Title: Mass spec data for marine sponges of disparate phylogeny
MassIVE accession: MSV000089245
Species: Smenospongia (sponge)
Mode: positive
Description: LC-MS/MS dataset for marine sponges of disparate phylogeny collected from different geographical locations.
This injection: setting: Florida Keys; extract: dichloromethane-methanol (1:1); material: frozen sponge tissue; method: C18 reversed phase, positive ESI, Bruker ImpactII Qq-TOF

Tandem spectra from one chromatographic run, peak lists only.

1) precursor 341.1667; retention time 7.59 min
127.0326;143
139.0326;133
151.0500;666
169.0432;187
170.0506;207
171.0583;210
191.1790;92
245.0725;999
246.0714;158
339.0949;211

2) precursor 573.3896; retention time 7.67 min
191.1786;22
537.3693;44
555.3796;248
556.3826;76
573.3905;999

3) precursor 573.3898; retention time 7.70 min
537.3682;36
555.3801;264
556.3843;85
573.3903;999

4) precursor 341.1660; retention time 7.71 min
127.0325;154
139.0328;133
151.0495;672
169.0429;197
170.0506;229
171.0582;214
191.1793;97
245.0723;999
246.0717;118
339.0948;212

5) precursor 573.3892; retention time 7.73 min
100.1121;21
537.3698;33
555.3809;249
556.3836;92
573.3906;999

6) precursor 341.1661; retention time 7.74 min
127.0322;156
139.0324;136
151.0499;664
169.0426;191
170.0508;232
171.0584;227
191.1798;107
245.0721;999
246.0721;130
339.0948;207

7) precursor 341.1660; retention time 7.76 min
127.0325;176
139.0324;143
151.0499;649
169.0428;170
170.0504;218
171.0586;198
191.1800;100
245.0722;999
246.0707;117
339.0953;203

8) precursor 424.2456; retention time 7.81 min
99.0807;32
124.1125;24
154.1226;122
200.1284;23
214.1437;999
215.1472;118
230.9590;24
422.2043;45
422.2922;33
424.2468;25

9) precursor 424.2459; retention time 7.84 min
154.1229;112
170.1176;28
191.1787;33
200.1278;51
214.1439;999
215.1178;28
215.1470;115
230.9593;29
422.2083;155
422.2916;62

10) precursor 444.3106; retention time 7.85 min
69.0703;68
95.0847;61
115.0327;55
119.0857;46
121.0653;48
127.0317;72
191.1788;70
239.1432;53
425.2263;60
444.3113;999

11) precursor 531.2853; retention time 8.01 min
191.1789;46
202.0645;37
294.1241;86
295.1308;66
337.0722;50
339.1213;78
340.1074;65
528.2541;76
529.2625;52
531.2869;999

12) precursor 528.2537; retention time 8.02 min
191.1794;310
202.0642;217
294.1243;258
295.1295;268
337.0729;415
339.1218;287
340.1075;522
473.2205;205
475.2351;202
528.2538;999

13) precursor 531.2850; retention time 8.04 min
191.1790;40
294.1243;44
295.1080;125
296.1145;76
339.1208;50
340.1056;360
341.1107;104
528.2546;60
529.2601;38
531.2859;999

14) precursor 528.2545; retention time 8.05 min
100.1122;77
191.1805;67
276.1599;73
295.1082;385
296.1154;213
337.0728;75
339.1221;72
340.1058;999
341.1106;147
528.2540;317

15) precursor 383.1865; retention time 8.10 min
167.0602;489
168.0634;72
185.0711;362
191.1796;61
195.0556;75
213.0655;72
323.1053;138
338.1294;769
339.1323;165
383.1870;999

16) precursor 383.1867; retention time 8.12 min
167.0605;439
168.0633;67
185.0713;362
191.1788;68
195.0551;59
213.0660;65
323.1051;158
338.1287;825
339.1331;159
383.1870;999

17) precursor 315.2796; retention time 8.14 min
113.0597;68
122.0607;48
123.0441;200
166.1465;58
191.1801;72
233.1504;76
313.2163;68
313.2650;128
315.2795;999

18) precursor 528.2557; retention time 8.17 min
100.1121;58
187.1223;56
191.1804;82
276.1607;74
295.1082;391
296.1157;212
337.0741;73
340.1057;999
341.1125;161
528.2548;226

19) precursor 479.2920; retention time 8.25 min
95.0859;28
121.1009;26
137.0598;102
151.0504;182
155.0641;25
191.1793;115
287.1030;999
288.1061;173
341.2121;28
479.2916;170

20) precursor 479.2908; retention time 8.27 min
121.1014;28
135.1166;29
137.0597;134
151.0502;165
191.1799;102
287.1028;999
288.1059;152
341.2116;26
477.2837;24
479.2919;178

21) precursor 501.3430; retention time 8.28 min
70.0658;49
86.0066;40
95.0859;34
109.1017;36
124.0873;253
155.0642;270
180.1497;999
181.1528;120
191.1802;87
501.3441;247

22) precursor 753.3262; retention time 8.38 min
191.1798;999
192.1830;132
330.2435;121
412.1953;105
527.2571;51
537.2426;50
555.2529;127
573.2653;203
574.2660;102
753.3272;353

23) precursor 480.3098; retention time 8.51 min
151.0391;999
152.0417;85
153.0547;79
159.0766;38
191.1797;86
257.1497;176
343.2272;764
344.2306;155
461.2851;52
480.3038;59

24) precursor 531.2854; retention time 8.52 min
281.0924;90
282.0963;19
330.2430;45
340.1055;872
341.1100;219
342.1140;27
475.2353;18
528.2542;24
529.2900;20
531.2859;999

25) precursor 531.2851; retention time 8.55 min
191.1798;23
281.0926;83
282.0972;28
330.2429;42
340.1056;770
341.1101;190
342.1128;27
475.2350;22
528.2540;23
531.2861;999

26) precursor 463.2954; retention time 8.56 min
121.0648;153
151.0502;181
152.0536;20
191.1796;83
271.1081;999
272.1115;157
463.2962;110

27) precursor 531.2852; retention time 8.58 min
119.0858;39
191.1795;31
281.0927;87
282.0982;35
340.1060;840
341.1103;217
475.2345;29
516.2470;29
528.2554;30
531.2862;999

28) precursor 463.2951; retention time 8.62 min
121.0652;132
135.1165;25
151.0503;181
191.1794;106
271.1078;999
272.1112;162
273.1157;21
431.3385;32
463.2967;111

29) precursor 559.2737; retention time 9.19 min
97.0652;470
98.9845;91
134.0969;115
155.0637;82
191.1799;62
230.1536;188
258.1492;999
259.1523;180
261.0374;88
299.2948;47

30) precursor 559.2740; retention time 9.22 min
97.0651;400
98.9844;76
134.0969;141
155.0638;66
191.1796;81
230.1535;170
258.1489;999
259.1524;161
485.2426;55
497.2450;65
